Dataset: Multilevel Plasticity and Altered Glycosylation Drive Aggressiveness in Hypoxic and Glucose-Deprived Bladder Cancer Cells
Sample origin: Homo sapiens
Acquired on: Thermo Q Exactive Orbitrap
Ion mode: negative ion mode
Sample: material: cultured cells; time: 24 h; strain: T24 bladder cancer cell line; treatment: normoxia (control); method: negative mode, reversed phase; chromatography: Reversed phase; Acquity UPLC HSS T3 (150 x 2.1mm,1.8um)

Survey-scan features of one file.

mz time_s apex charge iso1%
254.9422 286 7.7e4 - -
424.7846 286 6.9e4 - -
163.9509 286 6.2e4 - -
123.0080 286 5.9e4 - -
277.9157 288 8.9e4 - -
163.0761 288 8.6e4 - -
175.0178 288 8.4e4 - -
149.9125 288 7.5e4 - -
99.0078 288 6.0e4 - -
354.8682 289 1.7e5 - -
359.9950 289 1.6e5 - -
397.8569 289 8.1e4 - -
159.0658 289 7.8e4 - -
299.8255 289 5.9e4 - -
255.8230 289 5.6e4 - -
229.1449 290 3.8e5 - -
324.8651 290 1.2e5 - -
226.9133 290 1.1e5 - -
290.8044 290 7.7e4 - -
214.8909 292 1.1e5 - -
241.1451 292 1.1e5 - -
341.8481 292 1.0e5 - -
369.8428 292 9.3e4 - -
193.9108 292 7.7e4 - -
173.9572 292 7.3e4 - -
538.7489 293 7.4e4 - -
397.0275 294 1.1e5 - -
333.7926 294 6.9e4 - -
239.1296 294 6.3e4 - -
187.7926 294 6.2e4 - -
332.7957 294 6.2e4 - -
307.8679 296 5.6e5 - -
450.8460 296 3.3e5 - -
256.1926 296 2.9e5 - -
354.8922 296 2.0e5 - -
438.8578 296 1.0e5 - -
313.8313 296 6.3e4 - -
163.8725 296 5.7e4 - -
203.9369 297 1.7e5 - -
454.8222 297 9.5e4 - -
175.9513 297 7.9e4 - -
464.8235 297 7.6e4 - -
407.7932 297 6.0e4 - -
176.9615 298 1.6e5 - -
338.9196 298 8.5e4 - -
324.8800 298 7.8e4 - -
341.8372 298 7.2e4 - -
293.9052 300 2.1e5 - -
197.0204 300 1.7e5 - -
214.8902 300 9.5e4 - -
198.9076 300 8.0e4 - -
281.8557 300 7.5e4 - -
169.8872 300 5.9e4 - -
224.9795 301 1.4e5 - -
338.8903 301 1.3e5 - -
127.1121 301 1.3e5 - -
243.9043 301 9.1e4 - -
306.8602 301 8.0e4 - -
197.9635 301 7.9e4 - -
310.9032 301 7.6e4 - -
309.8684 301 6.4e4 - -
248.0158 302 9.3e4 - -
418.8961 302 8.3e4 - -
226.9449 302 7.7e4 - -
187.9290 302 7.2e4 - -
134.0465 302 5.8e4 - -
146.9442 303 8.6e4 - -
186.8735 303 6.4e4 - -
173.9572 303 6.0e4 - -
422.8513 303 5.0e4 - -
139.1122 305 2.0e5 - -
339.8399 305 1.4e5 - -
215.1654 305 1.3e5 - -
179.0711 305 1.3e5 - -
367.0132 305 8.6e4 - -
353.8716 305 5.7e4 - -
314.1985 306 2.9e5 - -
252.9041 306 1.1e5 - -
213.1499 306 8.9e4 - -
351.0410 306 7.6e4 - -
165.0406 306 6.3e4 - -
199.1340 307 1.2e5 - -
115.0756 307 9.6e4 - -
299.8361 307 7.9e4 - -
146.0242 307 6.5e4 - -
316.8256 307 6.1e4 - -
388.8754 309 2.4e5 - -
227.1293 309 2.4e5 - -
327.8488 309 2.4e5 - -
329.8456 309 7.7e4 - -
163.9509 309 6.5e4 - -
297.1717 310 3.8e5 1 15
174.9636 310 1.3e5 - -
276.8976 310 9.7e4 - -
168.9313 310 9.0e4 - -
518.8333 310 7.8e4 - -
101.9240 310 7.0e4 - -
147.0135 310 6.6e4 - -
178.9857 310 6.1e4 - -
308.9081 310 6.1e4 - -
467.8358 311 1.0e5 - -
185.1546 313 7.8e4 - -
171.0660 313 7.3e4 - -
142.8679 313 7.3e4 - -
169.8872 313 7.1e4 - -
305.9106 313 6.5e4 - -
218.9704 313 5.8e4 - -
552.2577 314 4.0e5 1 26
424.2485 314 3.7e5 - -
187.1338 314 3.1e5 - -
629.2046 314 1.6e5 - -
414.2876 314 1.3e5 - -
214.8906 314 1.1e5 - -
187.8695 314 9.8e4 - -
332.7957 314 7.5e4 - -
197.9636 314 7.3e4 - -
222.8745 314 6.8e4 - -
132.9911 314 6.5e4 - -
614.2283 315 4.5e5 1 27
232.9251 315 2.1e5 - -
176.9613 315 1.8e5 - -
601.1831 315 1.0e5 - -
199.1701 315 8.9e4 - -
372.9894 317 8.0e4 - -
214.9641 317 7.5e4 - -
322.9178 317 6.9e4 - -
187.8540 318 9.8e4 - -
214.8719 318 9.0e4 - -
159.9816 318 6.9e4 - -
389.8927 318 6.7e4 - -
166.0506 319 2.8e5 - -
211.1341 319 1.0e5 - -
150.9204 319 9.1e4 - -
150.9150 319 8.3e4 - -
174.9478 320 1.5e5 - -
387.8599 320 1.0e5 - -
137.9094 320 9.2e4 - -
219.1757 320 8.5e4 - -
324.8801 320 7.7e4 - -
225.9269 322 5.7e5 - -
193.9109 322 6.9e4 - -
311.8596 322 5.8e4 - -
190.9353 323 8.4e4 - -
298.9440 324 2.4e5 - -
176.9519 324 1.2e5 - -
214.8910 324 1.1e5 - -
243.1607 326 5.3e5 - -
195.8944 326 4.3e5 - -
652.1828 326 2.7e5 - -
590.2551 326 2.3e5 - -
198.8899 326 2.3e5 - -
139.8721 326 2.1e5 - -
267.8752 326 1.7e5 - -
134.8744 326 1.5e5 - -
151.8964 326 1.1e5 - -
124.8850 326 1.1e5 - -
169.9071 326 9.7e4 - -
183.0044 326 8.7e4 - -
127.8806 326 8.2e4 - -
123.0079 326 6.9e4 - -
299.8364 326 6.7e4 - -
598.2505 327 6.1e5 1 34
601.1835 327 6.0e5 1 29
629.2040 327 6.0e5 - -
141.9119 327 4.5e5 - -
125.8982 327 4.1e5 - -
138.9062 327 4.1e5 - -
714.1538 327 4.0e5 1 33
536.2319 327 3.8e5 1 28
940.5320 327 3.4e5 1 48
275.9070 327 3.1e5 - -
556.2000 327 2.8e5 - -
528.2964 327 2.8e5 - -
572.2447 327 2.8e5 - -
730.1261 327 2.7e5 - -
604.1993 327 2.7e5 1 37
145.8616 327 2.7e5 - -
483.9863 327 2.6e5 3 67
620.1708 327 2.6e5 - -
536.2836 327 2.5e5 - -
574.1660 327 2.4e5 - -
205.9234 327 2.0e5 - -
238.8587 327 1.8e5 - -
542.2281 327 1.8e5 - -
569.2495 327 1.8e5 - -
568.2313 327 1.7e5 - -
729.1295 327 1.6e5 - -
151.9041 327 1.5e5 - -
582.2001 327 1.5e5 - -
199.1700 327 1.5e5 - -
248.8877 327 1.4e5 - -
176.9612 327 1.4e5 - -
680.1830 327 1.3e5 - -
240.8558 327 1.3e5 - -
591.1560 327 1.3e5 - -
698.1779 327 1.2e5 - -
682.2163 327 1.2e5 - -
161.9330 327 1.2e5 - -
631.2216 327 1.2e5 - -
576.1619 327 9.5e4 - -
